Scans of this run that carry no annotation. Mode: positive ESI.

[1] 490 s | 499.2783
BEGIN PEAKS
{105.0320, 48}
{106.0353, 17}
{123.0443, 22}
{141.1115, 28}
{145.0969, 22}
{177.0897, 70}
{178.0913, 55}
{179.0994, 18}
{183.1489, 17}
{223.0897, 18}
{250.2541, 19}
{256.1287, 17}
{277.0925, 17}
{280.1722, 21}
{293.2806, 17}
{295.2450, 19}
{328.1798, 20}
{333.2815, 18}
{377.1851, 30}
{401.2157, 38}
{407.3581, 16}
{455.2182, 16}
{465.3575, 100}
{466.3581, 66}
{467.3836, 22}
{473.2878, 21}
{496.3224, 23}
{497.3506, 20}
END PEAKS

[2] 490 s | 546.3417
BEGIN PEAKS
{89.0602, 5}
{141.1653, 5}
{150.0650, 6}
{179.0713, 7}
{185.1135, 23}
{219.2136, 5}
{225.0725, 11}
{239.1491, 7}
{245.1009, 5}
{251.1324, 5}
{273.1623, 10}
{281.1368, 10}
{309.1378, 5}
{309.2753, 16}
{310.2744, 8}
{355.2053, 10}
{356.2122, 6}
{357.2235, 6}
{411.2756, 9}
{449.3810, 100}
{450.3861, 34}
{451.3902, 7}
{466.4084, 44}
{467.3279, 9}
{467.4082, 8}
{508.4580, 5}
{543.4218, 6}
{544.3961, 8}
END PEAKS

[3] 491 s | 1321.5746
BEGIN PEAKS
{105.0312, 11}
{177.0891, 88}
{178.0902, 29}
{183.0990, 14}
{201.1094, 22}
{255.1597, 20}
{311.1447, 12}
{377.1945, 64}
{378.1980, 35}
{383.2049, 9}
{401.2131, 17}
{545.2338, 8}
{577.3035, 16}
{599.2827, 17}
{745.3388, 14}
{799.3917, 18}
{800.3954, 13}
{945.4515, 20}
{946.4499, 12}
{947.4478, 8}
{999.4885, 30}
{1000.4952, 11}
{1199.5881, 12}
{1200.5964, 8}
{1316.6770, 40}
{1317.6859, 100}
{1318.6838, 80}
{1319.6896, 35}
END PEAKS

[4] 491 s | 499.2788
BEGIN PEAKS
{105.0330, 28}
{105.0694, 31}
{107.0837, 30}
{109.0994, 35}
{114.0659, 30}
{119.0800, 32}
{121.0996, 30}
{123.0385, 34}
{129.0543, 52}
{140.1373, 28}
{141.1132, 56}
{163.1136, 38}
{177.0904, 72}
{179.0995, 34}
{192.1080, 28}
{215.0595, 34}
{223.0898, 28}
{223.1373, 32}
{227.1258, 30}
{241.1099, 49}
{255.1847, 35}
{328.1894, 45}
{341.2631, 31}
{465.3547, 100}
{466.3701, 31}
{496.3683, 30}
{497.3330, 42}
{497.3832, 56}
END PEAKS

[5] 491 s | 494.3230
BEGIN PEAKS
{101.0575, 5}
{105.0321, 13}
{177.0893, 100}
{178.0925, 14}
{283.2262, 11}
{355.2811, 8}
{477.3204, 6}
END PEAKS

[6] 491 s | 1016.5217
BEGIN PEAKS
{105.0319, 37}
{111.0424, 16}
{129.0524, 15}
{137.0347, 11}
{165.0907, 11}
{177.0894, 100}
{183.1003, 22}
{201.1101, 45}
{255.1604, 21}
{273.1630, 13}
{377.1950, 16}
{383.2074, 14}
{401.2148, 11}
{423.1941, 24}
{477.2346, 13}
{495.2520, 13}
{545.2366, 17}
{677.3514, 12}
{745.3394, 11}
{777.4058, 59}
{778.4063, 28}
{779.4108, 12}
{799.3858, 94}
{800.3904, 29}
{817.3992, 69}
{999.5428, 56}
{1000.5545, 38}
{1001.5455, 13}
END PEAKS

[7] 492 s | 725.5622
BEGIN PEAKS
{141.1626, 9}
{163.0741, 7}
{223.1439, 12}
{343.1523, 9}
{363.2994, 11}
{365.1346, 100}
{366.1351, 21}
END PEAKS

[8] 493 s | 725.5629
BEGIN PEAKS
{105.0323, 6}
{141.1623, 17}
{163.0730, 9}
{223.1443, 20}
{343.1537, 4}
{363.2986, 15}
{365.1339, 100}
{366.1370, 20}
END PEAKS

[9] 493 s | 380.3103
BEGIN PEAKS
{99.1156, 7}
{141.1621, 100}
{142.1646, 10}
{145.1017, 7}
{149.0191, 6}
{223.1434, 26}
{224.1475, 8}
{338.1154, 4}
{363.2988, 11}
END PEAKS

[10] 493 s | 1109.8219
BEGIN PEAKS
{245.1252, 21}
{385.2827, 100}
{386.2850, 23}
{747.5795, 70}
{748.5807, 43}
{749.5829, 11}
END PEAKS

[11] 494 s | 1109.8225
BEGIN PEAKS
{245.1257, 19}
{385.2835, 100}
{386.2857, 26}
{747.5792, 99}
{748.5837, 34}
{749.5845, 8}
END PEAKS

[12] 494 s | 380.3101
BEGIN PEAKS
{85.1043, 4}
{98.9811, 4}
{99.1149, 4}
{141.1615, 100}
{142.1645, 8}
{223.1431, 44}
{224.1489, 11}
{251.0444, 4}
{291.2551, 4}
{338.1212, 5}
{363.3050, 12}
{364.3079, 5}
END PEAKS

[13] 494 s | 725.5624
BEGIN PEAKS
{141.1626, 7}
{163.0742, 8}
{223.1436, 16}
{363.3004, 17}
{365.1348, 100}
{366.1383, 23}
END PEAKS

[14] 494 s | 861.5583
BEGIN PEAKS
{497.3607, 4}
{499.3014, 100}
{500.3032, 31}
{501.3092, 9}
{857.4688, 8}
{858.4673, 12}
END PEAKS

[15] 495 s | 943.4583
BEGIN PEAKS
{105.0313, 35}
{106.0354, 23}
{123.0438, 20}
{169.0991, 14}
{177.0888, 100}
{178.0920, 27}
{199.1667, 82}
{200.1698, 20}
{221.0722, 14}
{345.1362, 34}
{377.1964, 22}
{399.1747, 28}
{399.2703, 20}
{400.2749, 28}
{421.2518, 20}
{545.2355, 31}
{562.5321, 17}
{567.3093, 59}
{599.2827, 34}
{621.3577, 24}
{730.2838, 14}
{745.3155, 18}
{799.3830, 15}
{821.4595, 16}
{923.5629, 19}
{939.5542, 20}
{940.5498, 42}
{941.5462, 21}
END PEAKS

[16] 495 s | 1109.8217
BEGIN PEAKS
{245.1261, 17}
{385.2821, 100}
{386.2848, 22}
{747.5790, 75}
{748.5809, 31}
{749.5817, 6}
END PEAKS

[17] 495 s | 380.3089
BEGIN PEAKS
{133.0853, 6}
{141.1625, 100}
{142.1668, 24}
{149.0222, 6}
{171.0073, 6}
{219.1991, 7}
{223.1417, 43}
{224.1474, 5}
{241.1678, 5}
{262.1553, 6}
{264.1000, 6}
{269.2329, 6}
{303.1998, 6}
{337.1037, 10}
{361.2067, 6}
{363.3091, 13}
{364.3045, 4}
END PEAKS

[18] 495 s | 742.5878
BEGIN PEAKS
{141.1623, 26}
{142.1658, 5}
{173.1519, 5}
{223.1430, 47}
{224.1488, 7}
{269.7199, 5}
{363.3002, 100}
{364.3038, 24}
{365.1317, 5}
{365.3049, 4}
{385.2818, 92}
{725.5936, 12}
END PEAKS

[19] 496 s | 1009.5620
BEGIN PEAKS
{101.0589, 58}
{121.0253, 58}
{121.0975, 62}
{177.0898, 65}
{201.1119, 67}
{211.0895, 65}
{255.1213, 60}
{257.1449, 58}
{295.2213, 60}
{297.2300, 60}
{301.1952, 87}
{311.0916, 67}
{353.0687, 62}
{399.2414, 60}
{455.2211, 72}
{523.2830, 90}
{539.3035, 62}
{584.2977, 72}
{644.4087, 65}
{645.4643, 75}
{649.8111, 62}
{659.4608, 92}
{669.3477, 80}
{723.4172, 72}
{883.4763, 100}
{885.4807, 70}
{1004.6788, 62}
{1006.6739, 85}
END PEAKS

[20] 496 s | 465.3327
BEGIN PEAKS
{101.1189, 71}
{103.0714, 86}
{105.0325, 79}
{119.0822, 86}
{135.1182, 75}
{139.1084, 68}
{141.1654, 79}
{143.1066, 75}
{153.0290, 71}
{177.0883, 61}
{182.9118, 71}
{197.1505, 71}
{223.2205, 75}
{243.1317, 71}
{261.1313, 82}
{301.2159, 68}
{325.1149, 68}
{327.2731, 79}
{363.1667, 71}
{383.3147, 75}
{385.2744, 79}
{410.2688, 75}
{415.7881, 68}
{429.3852, 71}
{445.3802, 75}
{447.3730, 100}
{463.3267, 61}
{463.3634, 71}
END PEAKS

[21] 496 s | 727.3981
BEGIN PEAKS
{141.1624, 13}
{223.1443, 10}
{363.2999, 9}
{365.1344, 100}
{366.1371, 28}
{367.1373, 4}
END PEAKS

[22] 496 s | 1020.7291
BEGIN PEAKS
{105.0386, 43}
{115.1092, 100}
{117.0902, 45}
{123.0149, 42}
{149.0996, 45}
{159.1363, 91}
{173.1497, 43}
{189.1242, 53}
{227.1405, 42}
{231.1901, 94}
{249.2096, 51}
{269.8626, 42}
{285.1794, 42}
{337.1009, 68}
{347.2721, 47}
{435.3793, 42}
{457.1588, 51}
{533.3772, 40}
{547.3061, 49}
{565.3597, 40}
{631.4736, 42}
{659.4417, 40}
{659.5879, 42}
{677.4042, 57}
{844.5715, 47}
{987.7202, 42}
{1003.7330, 47}
{1004.7757, 43}
END PEAKS

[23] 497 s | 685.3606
BEGIN PEAKS
{101.0595, 25}
{105.0329, 40}
{165.0490, 19}
{177.0896, 48}
{178.0951, 44}
{181.1284, 22}
{182.9874, 19}
{196.1021, 19}
{285.1693, 21}
{314.2307, 21}
{321.1069, 57}
{325.1970, 71}
{341.2629, 21}
{345.1310, 22}
{377.1991, 26}
{378.1925, 29}
{385.2796, 100}
{386.2827, 71}
{396.2197, 19}
{425.2374, 21}
{428.2444, 26}
{446.7067, 21}
{563.3483, 25}
{572.3112, 20}
{603.4572, 34}
{664.4168, 22}
{681.4586, 25}
{683.3755, 30}
END PEAKS

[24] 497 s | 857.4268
BEGIN PEAKS
{105.0320, 55}
{111.0418, 63}
{123.0401, 14}
{129.0517, 24}
{177.0900, 96}
{178.0937, 27}
{183.0995, 19}
{201.1103, 40}
{202.1128, 17}
{313.2356, 41}
{314.2370, 19}
{369.1531, 24}
{377.1972, 28}
{399.1767, 24}
{423.1999, 29}
{481.2750, 26}
{499.3020, 100}
{500.3098, 30}
{535.3209, 28}
{545.2370, 48}
{546.2338, 18}
{599.2800, 44}
{623.3026, 25}
{735.4300, 32}
{745.3364, 46}
{746.3397, 25}
{853.5157, 36}
{854.5103, 34}
END PEAKS

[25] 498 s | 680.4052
BEGIN PEAKS
{105.0325, 37}
{111.0410, 10}
{123.0439, 5}
{129.0515, 5}
{177.0893, 100}
{178.0936, 16}
{201.1095, 6}
{321.1110, 13}
{337.1050, 7}
{338.1076, 6}
{341.2665, 66}
{342.2717, 13}
{365.1332, 20}
{366.1383, 8}
{377.1941, 62}
{378.1951, 13}
{396.2086, 4}
{401.2198, 6}
{505.2365, 10}
{523.2493, 6}
{541.3724, 16}
{542.3784, 5}
{581.4655, 5}
{598.4827, 10}
{663.4114, 14}
{664.4088, 5}
END PEAKS

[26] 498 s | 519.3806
BEGIN PEAKS
{115.1108, 19}
{173.1528, 25}
{177.0863, 31}
{178.0933, 9}
{215.1701, 11}
{231.1907, 13}
{233.1706, 10}
{251.1795, 8}
{269.7123, 13}
{270.2180, 20}
{272.2002, 10}
{283.1316, 17}
{290.7245, 10}
{297.2727, 11}
{298.7462, 11}
{330.2381, 14}
{365.2834, 12}
{412.2520, 9}
{487.3221, 13}
{510.8912, 100}
{511.3881, 37}
{511.8968, 24}
{512.3836, 11}
{513.3722, 27}
{513.8672, 49}
{514.3690, 13}
{517.3638, 11}
END PEAKS

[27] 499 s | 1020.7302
BEGIN PEAKS
{96.0869, 23}
{115.1113, 100}
{117.0883, 41}
{119.0821, 43}
{173.1532, 57}
{174.1523, 25}
{177.0894, 27}
{231.1918, 54}
{233.1777, 25}
{256.1573, 25}
{295.2264, 36}
{296.2092, 24}
{347.2718, 62}
{423.1988, 25}
{480.4847, 24}
{485.3387, 26}
{546.3251, 28}
{563.3901, 30}
{586.4426, 25}
{589.4073, 26}
{623.2571, 24}
{623.4159, 30}
{647.4560, 25}
{685.3897, 42}
{1000.7573, 26}
{1003.7231, 54}
{1003.7594, 35}
{1004.7529, 46}
END PEAKS

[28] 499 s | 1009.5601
BEGIN PEAKS
{111.0418, 51}
{147.0601, 38}
{181.0535, 40}
{197.1182, 43}
{215.1241, 47}
{216.1308, 54}
{269.1660, 33}
{309.2706, 33}
{470.2401, 40}
{509.3028, 45}
{521.2126, 38}
{658.2661, 34}
{669.3433, 84}
{709.4055, 95}
{710.4180, 51}
{723.4344, 48}
{737.4158, 59}
{738.3992, 34}
{752.4066, 38}
{777.3872, 39}
{777.4790, 78}
{883.4665, 56}
{897.4857, 37}
{923.5278, 34}
{989.6198, 34}
{1004.6588, 77}
{1005.6579, 100}
{1006.6486, 57}
END PEAKS

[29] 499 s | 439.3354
BEGIN PEAKS
{99.0819, 43}
{105.0691, 43}
{107.0840, 47}
{109.0994, 100}
{111.0747, 43}
{121.0989, 76}
{127.1102, 43}
{133.0999, 42}
{134.0756, 47}
{135.1172, 85}
{137.1302, 68}
{159.1164, 45}
{163.1059, 51}
{165.1231, 45}
{199.1472, 43}
{203.1799, 43}
{211.2367, 42}
{241.2225, 43}
{251.0473, 45}
{255.1306, 43}
{269.2196, 55}
{288.1956, 42}
{292.3144, 42}
{295.2006, 43}
{399.2422, 51}
{400.2944, 81}
{417.3013, 49}
{423.3456, 60}
END PEAKS

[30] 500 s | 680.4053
BEGIN PEAKS
{105.0319, 11}
{111.0421, 5}
{177.0897, 100}
{178.0926, 7}
{341.2671, 48}
{342.2690, 9}
{365.1346, 5}
{377.1947, 40}
{378.1967, 8}
{505.2399, 5}
{541.3708, 10}
{663.4082, 9}
END PEAKS

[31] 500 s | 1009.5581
BEGIN PEAKS
{111.0418, 41}
{169.1016, 29}
{198.1230, 30}
{215.1309, 69}
{256.1351, 30}
{415.2286, 31}
{435.3558, 58}
{469.2471, 45}
{477.3146, 30}
{558.3728, 46}
{560.3904, 32}
{563.3549, 35}
{669.3389, 42}
{683.3440, 37}
{686.3933, 31}
{709.4124, 49}
{710.4069, 33}
{737.3917, 38}
{751.4169, 44}
{778.4850, 33}
{884.4869, 41}
{897.4799, 44}
{898.4832, 55}
{924.5300, 47}
{988.6224, 32}
{1005.6548, 100}
{1006.6495, 45}
{1007.6633, 31}
END PEAKS

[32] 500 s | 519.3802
BEGIN PEAKS
{115.0746, 9}
{115.1089, 7}
{117.0903, 11}
{125.0009, 8}
{160.1034, 7}
{173.1525, 22}
{174.1562, 8}
{175.1318, 12}
{177.0904, 20}
{203.1639, 8}
{214.1505, 11}
{227.2005, 8}
{231.1943, 13}
{241.1917, 8}
{243.1785, 15}
{269.7240, 13}
{270.2231, 13}
{272.1973, 19}
{298.7391, 13}
{327.7564, 14}
{368.2650, 8}
{502.3819, 8}
{510.8882, 100}
{511.3913, 37}
{511.8978, 22}
{512.4035, 8}
{513.3738, 21}
{513.8685, 13}
END PEAKS

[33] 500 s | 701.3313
BEGIN PEAKS
{123.0392, 6}
{123.9406, 7}
{163.0726, 13}
{177.0860, 11}
{177.1213, 7}
{189.0587, 7}
{209.0838, 8}
{265.1127, 6}
{265.2611, 7}
{266.1718, 7}
{268.1606, 7}
{291.2142, 6}
{321.2014, 6}
{336.2900, 7}
{337.1038, 100}
{338.1085, 32}
{363.3067, 7}
{438.2799, 9}
{585.4303, 9}
{596.1068, 7}
{603.4441, 55}
{604.4432, 12}
{619.4150, 8}
{668.5026, 6}
{682.4747, 6}
{698.3972, 7}
{698.5362, 11}
{699.5439, 8}
END PEAKS

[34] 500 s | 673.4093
BEGIN PEAKS
{101.0628, 34}
{111.0441, 34}
{113.1314, 31}
{120.9640, 45}
{129.0498, 29}
{135.1251, 30}
{141.1133, 34}
{141.1417, 31}
{169.0654, 32}
{173.1170, 35}
{175.0106, 40}
{189.0897, 32}
{206.9961, 32}
{215.0799, 30}
{273.1667, 81}
{283.2643, 45}
{295.1514, 64}
{313.1615, 100}
{343.1829, 32}
{353.1605, 69}
{354.1607, 47}
{361.2746, 30}
{369.1698, 31}
{393.1277, 55}
{395.2645, 42}
{549.0472, 34}
{598.4785, 90}
{670.5079, 34}
END PEAKS

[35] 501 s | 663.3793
BEGIN PEAKS
{105.0324, 13}
{111.0435, 4}
{123.0428, 5}
{177.0897, 100}
{178.0938, 11}
{341.2671, 62}
{342.2703, 15}
{377.1936, 54}
{378.1971, 12}
{505.2388, 5}
{541.3740, 18}
{542.3780, 5}
END PEAKS

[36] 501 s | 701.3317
BEGIN PEAKS
{105.0350, 11}
{111.0434, 10}
{142.9383, 9}
{161.0760, 9}
{163.0730, 31}
{177.0881, 10}
{191.1255, 21}
{263.2315, 8}
{264.1581, 8}
{265.1025, 12}
{326.3457, 10}
{337.1038, 100}
{338.1064, 25}
{338.1593, 9}
{340.0982, 9}
{341.2227, 10}
{377.2277, 11}
{380.0751, 12}
{514.3571, 10}
{603.4401, 54}
{604.4410, 23}
{605.4384, 8}
{667.4441, 11}
{681.5031, 8}
{698.5468, 31}
{699.4570, 10}
{699.5404, 21}
{699.6012, 8}
END PEAKS

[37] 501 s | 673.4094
BEGIN PEAKS
{137.1060, 31}
{145.0635, 52}
{163.0704, 32}
{173.1196, 30}
{175.0122, 90}
{193.0191, 69}
{213.1830, 31}
{215.0712, 36}
{233.0810, 34}
{239.1612, 30}
{241.1176, 36}
{263.1509, 32}
{273.1670, 67}
{295.1489, 55}
{310.1314, 40}
{312.3271, 42}
{313.1586, 97}
{353.1566, 56}
{391.1652, 31}
{393.1244, 100}
{407.3181, 32}
{431.2740, 34}
{455.3753, 31}
{510.3384, 34}
{533.2766, 34}
{598.4890, 38}
{671.4256, 38}
{671.5059, 41}
END PEAKS

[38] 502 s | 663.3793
BEGIN PEAKS
{105.0323, 8}
{111.0427, 5}
{177.0896, 100}
{178.0936, 10}
{341.2664, 57}
{342.2712, 13}
{377.1940, 44}
{378.1972, 12}
{541.3721, 8}
{542.3703, 4}
END PEAKS

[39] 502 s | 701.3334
BEGIN PEAKS
{105.0311, 11}
{133.0876, 10}
{179.0954, 10}
{205.1183, 10}
{223.1255, 11}
{231.1826, 11}
{263.1897, 11}
{265.1439, 11}
{267.1549, 15}
{309.1310, 11}
{329.2398, 11}
{337.1015, 100}
{338.1057, 18}
{342.2703, 10}
{343.1573, 11}
{365.0901, 10}
{365.1433, 12}
{377.1978, 26}
{391.2587, 11}
{397.3668, 12}
{400.3027, 12}
{472.3745, 11}
{603.4386, 35}
{604.4432, 28}
{626.4929, 16}
{666.5098, 11}
{698.5423, 16}
{699.5485, 16}
END PEAKS

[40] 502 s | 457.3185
BEGIN PEAKS
{93.0708, 42}
{153.0548, 65}
{175.0151, 39}
{175.1424, 33}
{181.0884, 39}
{218.0937, 40}
{225.1733, 33}
{227.1174, 30}
{235.0621, 51}
{245.1228, 44}
{269.0274, 33}
{269.2263, 33}
{317.1825, 53}
{360.6779, 51}
{385.2841, 32}
{423.3586, 35}
{426.3748, 39}
{439.3525, 23}
{455.1796, 28}
{455.3286, 33}
{455.3745, 100}
END PEAKS

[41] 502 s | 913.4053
BEGIN PEAKS
{129.0534, 29}
{135.0096, 18}
{137.0897, 27}
{177.0886, 53}
{193.0185, 18}
{283.2591, 28}
{337.1056, 27}
{338.0984, 17}
{381.3010, 20}
{397.1030, 26}
{435.3596, 23}
{452.1610, 18}
{477.3201, 22}
{479.3283, 20}
{483.3764, 28}
{527.2172, 42}
{545.2526, 18}
{577.3086, 20}
{599.2820, 100}
{600.2908, 35}
{601.2952, 24}
{617.2865, 34}
{685.3970, 26}
{686.3911, 30}
{818.6245, 31}
{892.4526, 19}
{893.4767, 22}
{911.5690, 18}
END PEAKS

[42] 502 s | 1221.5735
BEGIN PEAKS
{177.0904, 26}
{201.1103, 14}
{255.1584, 14}
{305.0685, 12}
{377.1929, 11}
{378.1996, 13}
{401.2163, 11}
{402.2183, 10}
{505.1731, 9}
{545.2276, 10}
{645.3259, 9}
{700.3799, 11}
{745.3372, 12}
{746.3380, 10}
{799.3952, 9}
{800.3800, 11}
{845.4445, 16}
{979.5378, 14}
{999.4939, 100}
{1000.5006, 43}
{1001.4945, 21}
{1017.5012, 26}
{1018.5106, 26}
{1081.4801, 20}
{1082.4731, 14}
{1083.4799, 10}
{1216.6467, 12}
{1217.6606, 11}
END PEAKS

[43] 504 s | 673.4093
BEGIN PEAKS
{111.0415, 33}
{129.0545, 51}
{177.0845, 24}
{183.1385, 26}
{205.0832, 25}
{239.1297, 24}
{245.1356, 24}
{261.2358, 25}
{267.1559, 24}
{273.1650, 34}
{274.1707, 31}
{281.2491, 35}
{295.1514, 84}
{296.1516, 36}
{310.2335, 24}
{311.1481, 26}
{313.1591, 100}
{321.1627, 25}
{333.1696, 24}
{365.1362, 35}
{383.2451, 26}
{393.1186, 76}
{477.3221, 25}
{598.4627, 31}
{603.3770, 31}
{644.9152, 26}
{653.5320, 25}
{670.4534, 27}
END PEAKS

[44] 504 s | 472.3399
BEGIN PEAKS
{125.0582, 6}
{153.0533, 22}
{171.0643, 100}
{172.0672, 5}
{283.1886, 13}
END PEAKS

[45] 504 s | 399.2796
BEGIN PEAKS
{129.0545, 33}
{156.1859, 37}
{159.0714, 38}
{159.1165, 35}
{165.1591, 35}
{195.9410, 37}
{199.0731, 79}
{235.2056, 37}
{245.1281, 100}
{252.8971, 32}
{253.1596, 32}
{259.1416, 71}
{263.1340, 35}
{267.2336, 29}
{269.2494, 30}
{299.1643, 38}
{340.1516, 30}
{380.4245, 32}
{383.2878, 30}
{397.3109, 67}
END PEAKS

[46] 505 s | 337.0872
BEGIN PEAKS
{111.1116, 32}
{111.8578, 27}
{121.1041, 27}
{123.1187, 25}
{149.0561, 29}
{151.0580, 29}
{151.1020, 33}
{151.1475, 29}
{152.0198, 35}
{156.1361, 25}
{158.9610, 39}
{198.1764, 35}
{212.2028, 23}
{226.2154, 27}
{247.2379, 23}
{249.0073, 27}
{283.2658, 31}
{303.3012, 24}
{319.1134, 32}
{321.3115, 100}
{335.1829, 25}
{335.2265, 29}
END PEAKS

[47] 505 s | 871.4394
BEGIN PEAKS
{129.0521, 36}
{151.1435, 32}
{155.0326, 35}
{177.0889, 56}
{208.1270, 31}
{231.2099, 31}
{275.1964, 31}
{276.1173, 38}
{328.2594, 39}
{360.3345, 38}
{367.1407, 34}
{373.1958, 34}
{435.3496, 43}
{436.3565, 48}
{437.3650, 39}
{477.3061, 44}
{495.2995, 43}
{497.3518, 32}
{500.3617, 44}
{549.3383, 61}
{556.4611, 32}
{560.3910, 100}
{561.4058, 34}
{599.2786, 47}
{759.3492, 42}
{774.5778, 34}
{867.5275, 36}
{869.5532, 55}
END PEAKS

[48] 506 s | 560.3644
BEGIN PEAKS
{98.0615, 44}
{111.0455, 41}
{122.1038, 34}
{123.0812, 39}
{163.1467, 38}
{164.1208, 41}
{179.0901, 44}
{180.1133, 44}
{181.1393, 36}
{185.1128, 100}
{190.1182, 36}
{197.1505, 34}
{201.1091, 69}
{209.1213, 39}
{237.1334, 41}
{239.0925, 69}
{254.1328, 34}
{257.0963, 51}
{261.1071, 46}
{285.2099, 34}
{309.1992, 34}
{317.1028, 38}
{323.2979, 71}
{369.2272, 56}
{388.2496, 49}
{501.3599, 36}
{558.3800, 59}
{558.4341, 51}
END PEAKS

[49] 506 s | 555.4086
BEGIN PEAKS
{121.0953, 6}
{133.0578, 6}
{145.0995, 17}
{146.1023, 7}
{148.1097, 6}
{162.1252, 9}
{163.1087, 14}
{179.0688, 11}
{181.1214, 8}
{182.1280, 7}
{190.1186, 17}
{191.1251, 14}
{208.1329, 8}
{236.1250, 100}
{237.1278, 22}
{252.1208, 10}
{254.1363, 88}
{255.1381, 10}
{323.2932, 6}
{337.1001, 9}
{366.2623, 56}
{367.2651, 7}
{369.2235, 9}
{384.2729, 11}
{385.2752, 7}
{534.4344, 6}
{539.4152, 8}
{555.4169, 14}
END PEAKS

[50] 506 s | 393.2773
BEGIN PEAKS
{99.1137, 7}
{121.0273, 10}
{133.0991, 4}
{141.1640, 6}
{145.0990, 8}
{147.1177, 6}
{149.0218, 100}
{150.0240, 12}
{159.1167, 5}
{167.0323, 16}
{173.1310, 5}
{251.0460, 5}
{255.2084, 5}
{281.1733, 4}
END PEAKS

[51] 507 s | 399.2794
BEGIN PEAKS
{110.1047, 34}
{117.0666, 35}
{117.0881, 24}
{125.0943, 24}
{129.0792, 25}
{133.0993, 31}
{134.1056, 42}
{159.1214, 27}
{165.0849, 25}
{202.1677, 24}
{227.0988, 25}
{231.1736, 26}
{241.1980, 26}
{242.1973, 24}
{245.1282, 30}
{256.2148, 24}
{259.1404, 67}
{263.1364, 21}
{267.2344, 20}
{295.2642, 51}
{312.2886, 24}
{314.2838, 24}
{361.2105, 27}
{383.3420, 25}
{396.3032, 25}
{396.3721, 92}
{397.2914, 35}
{397.3718, 100}
END PEAKS

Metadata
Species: Homo sapiens
Acquired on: maXis
Study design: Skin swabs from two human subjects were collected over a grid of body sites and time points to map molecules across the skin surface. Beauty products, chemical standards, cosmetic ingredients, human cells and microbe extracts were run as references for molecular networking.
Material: skin swab
Dataset: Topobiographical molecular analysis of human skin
